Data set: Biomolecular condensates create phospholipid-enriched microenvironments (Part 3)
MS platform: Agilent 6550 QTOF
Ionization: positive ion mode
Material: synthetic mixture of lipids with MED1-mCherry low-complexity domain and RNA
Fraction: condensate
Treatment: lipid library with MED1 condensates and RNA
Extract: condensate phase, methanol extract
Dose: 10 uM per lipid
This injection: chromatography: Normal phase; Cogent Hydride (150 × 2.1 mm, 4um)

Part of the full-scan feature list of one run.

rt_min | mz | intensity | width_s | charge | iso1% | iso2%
17.93 | 191.143 | 1.9e3 | 11 | - | - | -
17.95 | 284.994 | 9.5e3 | 56 | - | - | -
17.95 | 281.137 | 5.0e3 | 85 | - | - | -
17.95 | 285.131 | 2.9e3 | 6 | - | - | -
17.95 | 365.192 | 2.7e3 | 14 | - | - | -
17.95 | 365.262 | 2.6e3 | 7 | - | - | -
17.97 | 501.006 | 5.7e3 | 51 | - | - | -
17.97 | 273.218 | 3.6e3 | 22 | - | - | -
17.97 | 363.251 | 3.1e3 | 74 | - | - | -
17.97 | 352.007 | 2.5e3 | 13 | - | - | -
17.97 | 199.133 | 2.3e3 | 7 | - | - | -
17.97 | 346.171 | 2.2e3 | 10 | - | - | -
17.97 | 148.999 | 2.2e3 | 13 | - | - | -
17.97 | 353.175 | 2.1e3 | 9 | - | - | -
17.98 | 739.062 | 1.0e4 | 86 | 1 | 30 | -
17.98 | 479.024 | 5.6e3 | 60 | - | - | -
17.98 | 313.064 | 4.9e3 | 66 | - | - | -
17.98 | 485.011 | 4.2e3 | 45 | - | - | -
17.98 | 349.271 | 3.6e3 | 75 | - | - | -
17.98 | 278.145 | 3.0e3 | 10 | - | - | -
18.00 | 299.222 | 8.2e3 | 11 | - | - | -
18.00 | 195.102 | 5.7e3 | 81 | - | - | -
18.00 | 259.199 | 4.7e3 | 36 | - | - | -
18.00 | 256.999 | 2.5e3 | 30 | - | - | -
18.00 | 336.078 | 2.4e3 | 16 | - | - | -
18.00 | 377.304 | 2.1e3 | 14 | - | - | -
18.02 | 425.289 | 1.4e4 | 126 | - | - | -
18.02 | 433.004 | 7.4e3 | 41 | - | - | -
18.02 | 307.299 | 6.4e3 | 20 | - | - | -
18.02 | 457.042 | 5.0e3 | 63 | - | - | -
18.02 | 297.207 | 2.6e3 | 7 | - | - | -
18.02 | 155.107 | 2.4e3 | 42 | - | - | -
18.02 | 296.106 | 2.3e3 | 40 | - | - | -
18.02 | 469.078 | 2.3e3 | 36 | - | - | -
18.02 | 769.990 | 2.2e3 | 11 | - | - | -
18.03 | 381.165 | 1.5e4 | 74 | - | - | -
18.03 | 717.080 | 1.2e4 | 96 | - | - | -
18.03 | 105.996 | 9.6e3 | 63 | - | - | -
18.03 | 140.068 | 6.5e3 | 57 | - | - | -
18.03 | 217.105 | 3.8e3 | 79 | - | - | -
18.03 | 195.066 | 2.9e3 | 24 | - | - | -
18.03 | 245.186 | 2.9e3 | 11 | - | - | -
18.03 | 253.106 | 2.8e3 | 12 | - | - | -
18.03 | 285.108 | 2.6e3 | 48 | - | - | -
18.03 | 162.941 | 2.6e3 | 11 | - | - | -
18.03 | 515.008 | 2.5e3 | 25 | - | - | -
18.03 | 230.176 | 2.3e3 | 18 | - | - | -
18.03 | 298.209 | 2.2e3 | 13 | - | - | -
18.03 | 257.075 | 1.9e3 | 5 | - | - | -
18.03 | 360.906 | 1.9e3 | 8 | - | - | -
18.05 | 338.065 | 2.3e4 | 114 | - | - | -
18.05 | 351.002 | 2.1e4 | 49 | - | - | -
18.05 | 403.008 | 1.5e4 | 59 | 1 | 12 | -
18.05 | 397.160 | 8.3e3 | 77 | - | - | -
18.05 | 477.045 | 5.1e3 | 51 | - | - | -
18.05 | 437.152 | 4.4e3 | 67 | - | - | -
18.05 | 731.096 | 4.1e3 | 68 | - | - | -
18.05 | 361.021 | 2.6e3 | 7 | - | - | -
18.05 | 775.060 | 2.4e3 | 31 | - | - | -
18.05 | 421.327 | 2.3e3 | 6 | - | - | -
18.05 | 323.007 | 2.2e3 | 23 | - | - | -
18.05 | 366.097 | 2.1e3 | 19 | - | - | -
18.05 | 322.295 | 2.0e3 | 9 | - | - | -
18.07 | 761.044 | 6.8e3 | 69 | - | - | -
18.07 | 366.998 | 4.2e3 | 49 | - | - | -
18.07 | 463.029 | 4.0e3 | 51 | - | - | -
18.07 | 576.973 | 3.4e3 | 64 | - | - | -
18.07 | 286.209 | 3.2e3 | 16 | - | - | -
18.07 | 463.168 | 2.5e3 | 44 | - | - | -
18.07 | 361.161 | 2.4e3 | 17 | - | - | -
18.07 | 300.254 | 2.2e3 | 19 | - | - | -
18.07 | 396.045 | 2.2e3 | 35 | - | - | -
18.07 | 218.139 | 2.1e3 | 13 | - | - | -
18.07 | 308.188 | 1.9e3 | 11 | - | - | -
18.08 | 302.147 | 7.9e3 | 76 | - | - | -
18.08 | 285.241 | 4.4e3 | 91 | - | - | -
18.08 | 219.936 | 3.1e3 | 55 | - | - | -
18.08 | 278.263 | 3.0e3 | 34 | - | - | -
18.08 | 111.053 | 2.8e3 | 10 | - | - | -
18.08 | 319.261 | 2.7e3 | 70 | - | - | -
18.08 | 233.190 | 2.6e3 | 45 | - | - | -
18.08 | 235.204 | 2.6e3 | 10 | - | - | -
18.08 | 331.260 | 2.5e3 | 42 | - | - | -
18.08 | 387.251 | 2.0e3 | 16 | - | - | -
18.08 | 292.278 | 1.8e3 | 18 | - | - | -
18.10 | 327.254 | 9.1e3 | 119 | - | - | -
18.10 | 240.918 | 5.6e3 | 63 | - | - | -
18.10 | 356.153 | 4.1e3 | 71 | - | - | -
18.10 | 449.000 | 2.8e3 | 39 | - | - | -
18.10 | 122.073 | 2.6e3 | 17 | - | - | -
18.10 | 250.186 | 2.3e3 | 9 | - | - | -
18.10 | 157.087 | 2.0e3 | 9 | - | - | -
18.12 | 226.988 | 1.4e4 | 59 | - | - | -
18.12 | 345.167 | 1.0e4 | 108 | - | - | -
18.12 | 300.885 | 5.3e3 | 63 | - | - | -
18.12 | 323.218 | 4.4e3 | 75 | - | - | -
18.12 | 229.144 | 4.1e3 | 44 | - | - | -
18.12 | 144.985 | 4.0e3 | 58 | - | - | -
18.12 | 245.079 | 2.4e3 | 38 | - | - | -
18.12 | 341.309 | 2.0e3 | 11 | - | - | -
18.13 | 429.186 | 5.6e3 | 77 | - | - | -
18.13 | 249.145 | 5.2e3 | 91 | - | - | -
18.13 | 251.162 | 4.8e3 | 89 | - | - | -
18.13 | 304.965 | 3.7e3 | 50 | - | - | -
18.13 | 181.122 | 2.5e3 | 55 | - | - | -
18.13 | 373.269 | 2.4e3 | 32 | - | - | -
18.13 | 290.145 | 2.3e3 | 28 | - | - | -
18.13 | 336.185 | 1.9e3 | 10 | - | - | -
18.15 | 187.999 | 1.3e4 | 54 | - | - | -
18.15 | 244.933 | 1.0e4 | 85 | - | - | -
18.15 | 299.226 | 6.7e3 | 18 | - | - | -
18.15 | 259.017 | 5.4e3 | 60 | - | - | -
18.15 | 167.079 | 5.1e3 | 83 | - | - | -
18.15 | 303.157 | 4.3e3 | 56 | - | - | -
18.15 | 339.155 | 3.8e3 | 63 | - | - | -
18.15 | 65.018 | 3.5e3 | 68 | - | - | -
18.17 | 177.014 | 2.1e4 | 81 | - | - | -
18.17 | 241.004 | 1.4e4 | 58 | - | - | -
18.17 | 140.959 | 1.2e4 | 76 | - | - | -
18.17 | 263.199 | 5.0e3 | 87 | - | - | -
18.17 | 258.949 | 4.7e3 | 79 | - | - | -
18.17 | 275.167 | 3.5e3 | 63 | - | - | -
18.17 | 271.003 | 3.5e3 | 38 | - | - | -
18.17 | 141.064 | 3.4e3 | 68 | - | - | -
18.17 | 271.198 | 3.4e3 | 25 | - | - | -
18.17 | 455.063 | 3.2e3 | 60 | - | - | -
18.17 | 559.048 | 2.4e3 | 33 | - | - | -
18.17 | 254.982 | 2.4e3 | 28 | - | - | -
18.17 | 397.340 | 2.3e3 | 8 | - | - | -
18.17 | 324.189 | 2.1e3 | 8 | - | - | -
18.18 | 395.042 | 1.4e4 | 66 | - | - | -
18.18 | 332.185 | 1.0e4 | 114 | - | - | -
18.18 | 265.142 | 4.9e3 | 84 | - | - | -
18.18 | 321.205 | 2.8e3 | 42 | - | - | -
18.18 | 197.118 | 2.2e3 | 23 | - | - | -
18.18 | 211.170 | 2.2e3 | 45 | - | - | -
18.18 | 295.261 | 2.1e3 | 24 | - | - | -
18.18 | 308.227 | 1.8e3 | 12 | - | - | -
18.20 | 352.081 | 9.8e3 | 105 | - | - | -
18.20 | 365.135 | 4.5e3 | 70 | - | - | -
18.20 | 207.100 | 3.4e3 | 74 | - | - | -
18.20 | 598.956 | 3.1e3 | 42 | - | - | -
18.20 | 385.132 | 2.4e3 | 45 | - | - | -
18.20 | 199.096 | 2.1e3 | 17 | - | - | -
18.20 | 636.941 | 2.0e3 | 11 | - | - | -
18.22 | 382.028 | 6.4e3 | 73 | - | - | -
18.22 | 226.187 | 3.2e3 | 18 | - | - | -
18.22 | 220.934 | 2.9e3 | 43 | - | - | -
18.22 | 181.085 | 2.6e3 | 29 | - | - | -
18.22 | 106.996 | 2.2e3 | 18 | - | - | -
18.22 | 230.175 | 2.1e3 | 7 | - | - | -
18.22 | 420.244 | 2.0e3 | 5 | - | - | -
18.23 | 355.150 | 1.9e4 | 84 | - | - | -
18.23 | 369.169 | 8.3e3 | 38 | 1 | 27 | -
18.23 | 270.212 | 3.0e3 | 69 | - | - | -
18.23 | 261.222 | 2.8e3 | 9 | - | - | -
18.23 | 245.189 | 2.7e3 | 17 | - | - | -
18.23 | 643.169 | 1.9e3 | 19 | - | - | -
18.25 | 76.997 | 1.2e4 | 78 | - | - | -
18.25 | 62.981 | 6.1e3 | 55 | - | - | -
18.25 | 223.129 | 5.4e3 | 71 | - | - | -
18.25 | 339.066 | 5.2e3 | 87 | - | - | -
18.25 | 185.154 | 4.0e3 | 35 | - | - | -
18.25 | 273.179 | 4.0e3 | 22 | - | - | -
18.25 | 382.169 | 3.4e3 | 68 | - | - | -
18.25 | 711.408 | 3.3e3 | 74 | - | - | -
18.25 | 198.984 | 2.5e3 | 29 | - | - | -
18.25 | 404.922 | 1.8e3 | 8 | - | - | -
18.27 | 231.061 | 1.4e4 | 86 | - | - | -
18.27 | 301.213 | 5.3e3 | 92 | - | - | -
18.27 | 413.191 | 2.8e3 | 63 | - | - | -
18.27 | 331.223 | 2.8e3 | 9 | - | - | -
18.27 | 753.078 | 2.8e3 | 66 | - | - | -
18.27 | 298.243 | 2.7e3 | 36 | - | - | -
18.27 | 352.005 | 2.7e3 | 18 | - | - | -
18.27 | 300.224 | 2.6e3 | 24 | - | - | -
18.27 | 349.231 | 2.4e3 | 13 | - | - | -
18.27 | 336.078 | 2.3e3 | 7 | - | - | -
18.27 | 360.906 | 2.3e3 | 9 | - | - | -
18.27 | 270.175 | 2.2e3 | 10 | - | - | -
18.27 | 182.080 | 1.9e3 | 5 | - | - | -
18.27 | 148.116 | 1.7e3 | 8 | - | - | -
18.28 | 715.489 | 8.9e3 | 113 | - | - | -
18.28 | 419.241 | 6.2e3 | 75 | - | - | -
18.28 | 375.215 | 3.6e3 | 79 | - | - | -
18.28 | 319.224 | 3.2e3 | 78 | - | - | -
18.28 | 239.089 | 3.2e3 | 51 | - | - | -
18.28 | 361.022 | 2.2e3 | 8 | - | - | -
18.30 | 232.952 | 5.4e3 | 74 | - | - | -
18.30 | 154.975 | 4.7e3 | 70 | - | - | -
18.30 | 263.163 | 3.9e3 | 81 | - | - | -
18.30 | 256.192 | 3.7e3 | 40 | - | - | -
18.30 | 346.171 | 2.3e3 | 29 | - | - | -
18.30 | 377.303 | 2.3e3 | 6 | - | - | -
18.30 | 280.247 | 2.2e3 | 12 | - | - | -
18.30 | 229.085 | 1.9e3 | 12 | - | - | -
18.32 | 373.060 | 3.5e4 | 90 | - | - | -
18.32 | 391.284 | 4.4e3 | 79 | - | - | -
18.32 | 238.142 | 3.7e3 | 24 | - | - | -
18.32 | 358.223 | 3.7e3 | 46 | - | - | -
